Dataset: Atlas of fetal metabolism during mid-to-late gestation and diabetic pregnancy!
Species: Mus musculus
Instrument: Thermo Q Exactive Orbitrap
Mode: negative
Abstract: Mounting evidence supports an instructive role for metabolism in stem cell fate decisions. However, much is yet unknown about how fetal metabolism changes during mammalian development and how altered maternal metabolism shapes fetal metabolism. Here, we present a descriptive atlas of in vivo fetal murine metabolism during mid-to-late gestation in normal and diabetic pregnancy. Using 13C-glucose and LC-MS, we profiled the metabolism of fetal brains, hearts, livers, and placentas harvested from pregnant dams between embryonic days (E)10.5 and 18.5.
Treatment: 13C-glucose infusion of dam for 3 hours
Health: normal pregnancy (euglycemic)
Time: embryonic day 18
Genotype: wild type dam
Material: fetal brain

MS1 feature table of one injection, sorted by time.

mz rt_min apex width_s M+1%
201.124 6.34 1.5e4 16 -
315.092 6.40 1.2e5 22 30
103.002 6.40 1.0e5 26 -
323.078 6.40 8.2e4 22 21
383.113 6.40 8.1e4 19 -
152.994 6.40 6.9e4 22 -
355.051 6.40 6.1e4 22 -
347.025 6.40 4.2e4 47 -
238.050 6.40 3.2e4 29 -
195.074 6.40 2.7e4 19 -
290.061 6.40 2.0e4 16 -
479.078 6.40 1.9e4 13 -
322.082 6.40 1.9e4 16 -
287.068 6.40 1.8e4 13 -
396.115 6.40 1.8e4 13 -
349.161 6.40 1.8e4 13 -
402.059 6.40 1.4e4 19 -
164.954 6.40 1.4e4 123 -
133.013 6.45 1.8e5 29 -
437.069 6.45 8.6e4 16 -
154.017 6.45 7.4e4 19 -
303.058 6.45 5.9e4 16 -
361.006 6.45 5.7e4 22 -
227.103 6.45 5.4e4 91 -
283.029 6.45 5.2e4 29 -
325.040 6.45 3.8e4 22 -
153.016 6.45 3.6e4 19 -
367.104 6.45 3.4e4 13 -
197.021 6.45 3.1e4 22 -
242.051 6.45 3.1e4 13 -
419.008 6.45 2.5e4 19 -
173.081 6.45 2.3e4 26 -
353.072 6.45 2.3e4 13 -
379.068 6.45 2.2e4 19 -
134.960 6.45 1.9e4 110 -
377.141 6.45 1.8e4 16 -
161.056 6.45 1.8e4 19 -
398.056 6.45 1.7e4 22 -
157.011 6.45 1.5e4 25 -
253.086 6.45 1.2e4 16 -
182.897 6.50 1.2e5 121 -
267.025 6.50 6.5e4 19 -
335.049 6.50 3.8e4 13 -
403.027 6.50 3.4e4 13 -
94.955 6.50 3.1e4 234 -
456.130 6.50 2.6e4 19 -
357.032 6.50 2.5e4 16 -
178.071 6.50 2.1e4 16 -
413.070 6.50 1.9e4 13 -
140.977 6.50 1.8e4 57 -
253.092 6.50 1.7e4 19 -
192.087 6.50 1.5e4 13 -
152.979 6.50 1.4e4 22 -
307.066 6.55 1.5e5 28 12
359.047 6.55 8.6e4 22 -
165.033 6.55 8.3e4 25 -
282.119 6.55 3.9e4 35 -
125.034 6.55 3.0e4 29 -
377.058 6.55 3.0e4 19 -
435.053 6.55 2.7e4 13 -
156.942 6.55 2.1e4 32 -
284.125 6.55 1.8e4 19 -
258.982 6.61 1.6e5 19 21
257.077 6.61 9.4e4 19 -
142.916 6.61 8.8e4 19 -
140.918 6.61 8.3e4 19 -
254.933 6.61 7.5e4 28 -
205.037 6.61 5.1e4 19 -
808.117 6.61 3.3e4 16 -
254.697 6.61 2.6e4 13 -
191.050 6.61 2.4e4 38 -
182.979 6.61 1.8e4 19 -
402.106 6.61 1.4e4 25 -
325.184 6.61 1.3e4 19 -
254.881 6.66 1.8e5 22 -
252.883 6.66 1.8e5 22 -
320.091 6.66 1.4e5 25 -
269.961 6.66 8.7e4 25 -
271.959 6.66 8.2e4 25 -
252.935 6.66 6.8e4 28 -
303.001 6.66 4.7e4 16 -
239.114 6.66 4.4e4 19 -
268.930 6.66 4.3e4 16 -
224.012 6.66 4.3e4 13 -
295.051 6.66 4.0e4 13 -
411.081 6.66 3.6e4 19 -
332.859 6.66 3.6e4 16 -
330.861 6.66 3.6e4 13 -
403.554 6.66 3.3e4 19 -
257.818 6.66 3.3e4 15 -
339.001 6.66 2.7e4 16 -
288.956 6.66 2.4e4 13 -
255.822 6.66 2.4e4 15 -
358.125 6.66 2.0e4 16 -
378.096 6.66 1.7e4 13 -
328.114 6.66 1.6e4 13 -
260.997 6.71 1.7e5 22 -
262.995 6.71 1.6e5 22 11
293.054 6.71 1.3e5 19 -
330.918 6.71 8.5e4 15 -
305.044 6.71 7.7e4 69 -
312.908 6.71 7.7e4 19 -
187.091 6.71 7.2e4 25 -
166.043 6.71 5.8e4 47 -
357.067 6.71 4.6e4 44 -
160.841 6.71 3.9e4 15 -
314.905 6.71 3.6e4 15 -
170.832 6.71 3.5e4 22 -
162.838 6.71 3.5e4 15 -
332.915 6.71 3.2e4 12 -
246.098 6.71 2.9e4 19 -
174.977 6.71 2.6e4 15 -
188.067 6.71 2.4e4 12 -
184.081 6.71 2.2e4 12 -
223.068 6.76 1.7e5 22 -
92.927 6.76 1.4e5 19 -
94.924 6.76 1.1e5 19 -
227.086 6.76 1.0e5 31 -
288.908 6.76 5.6e4 22 -
304.015 6.76 5.5e4 19 -
363.022 6.76 5.3e4 22 -
196.064 6.76 5.2e4 22 -
306.012 6.76 4.2e4 15 -
269.014 6.76 3.6e4 15 -
572.079 6.76 3.4e4 15 -
229.084 6.76 3.3e4 25 -
134.864 6.76 3.2e4 32 -
325.094 6.76 2.8e4 16 -
190.050 6.76 2.7e4 12 -
248.978 6.76 2.4e4 12 -
326.064 6.82 1.4e5 19 -
348.086 6.82 1.1e5 22 -
214.995 6.82 1.1e5 22 -
236.962 6.82 1.0e5 19 -
238.960 6.82 9.1e4 19 -
227.031 6.82 8.5e4 25 -
225.065 6.82 8.3e4 19 -
182.934 6.82 8.0e4 22 -
285.045 6.82 7.4e4 19 -
280.103 6.82 7.3e4 22 -
227.007 6.82 7.2e4 25 -
226.986 6.82 6.4e4 29 -
328.061 6.82 5.7e4 19 -
96.979 6.82 5.6e4 19 -
220.057 6.82 5.4e4 19 -
288.992 6.82 5.1e4 19 -
174.040 6.82 4.9e4 35 -
274.177 6.82 4.8e4 22 -
290.990 6.82 4.5e4 19 -
390.981 6.82 4.4e4 22 -
96.943 6.82 4.4e4 22 -
388.024 6.82 4.3e4 13 -
118.044 6.82 4.2e4 16 -
381.084 6.82 3.8e4 22 -
139.983 6.82 3.7e4 13 -
191.066 6.82 3.6e4 25 -
203.103 6.82 3.2e4 13 -
379.015 6.82 3.0e4 25 -
247.003 6.82 2.9e4 19 -
373.098 6.82 2.8e4 16 -
250.093 6.82 2.6e4 13 -
242.033 6.87 1.9e5 19 -
321.000 6.87 1.9e5 19 -
319.002 6.87 1.7e5 19 -
247.040 6.87 1.6e5 19 25
311.108 6.87 1.4e5 22 -
144.005 6.87 1.3e5 28 -
244.022 6.87 1.3e5 22 -
114.029 6.87 1.3e5 19 -
366.056 6.87 1.2e5 16 -
118.063 6.87 1.2e5 12 -
286.911 6.87 1.1e5 25 -
178.005 6.87 9.6e4 16 -
346.071 6.87 8.5e4 16 -
209.933 6.87 7.8e4 25 -
351.057 6.87 7.5e4 16 -
245.006 6.87 7.1e4 35 -
300.001 6.87 6.4e4 16 -
500.125 6.87 5.9e4 12 -
247.050 6.87 5.6e4 16 -
344.109 6.87 5.5e4 16 -
97.003 6.87 5.3e4 19 -
318.012 6.87 5.2e4 16 -
158.033 6.87 4.6e4 16 -
418.111 6.87 4.6e4 25 -
349.063 6.87 4.5e4 19 -
246.019 6.87 4.2e4 22 -
118.053 6.87 4.0e4 19 -
229.029 6.87 3.5e4 16 -
211.082 6.87 2.6e4 22 -
183.024 6.87 2.3e4 25 -
276.094 6.92 1.8e5 13 -
292.016 6.92 1.3e5 16 -
259.090 6.92 1.2e5 13 -
182.937 6.92 1.1e5 91 -
256.049 6.92 1.1e5 25 -
226.959 6.92 1.1e5 32 -
226.904 6.92 9.4e4 28 -
288.120 6.92 8.8e4 22 -
385.115 6.92 7.8e4 13 -
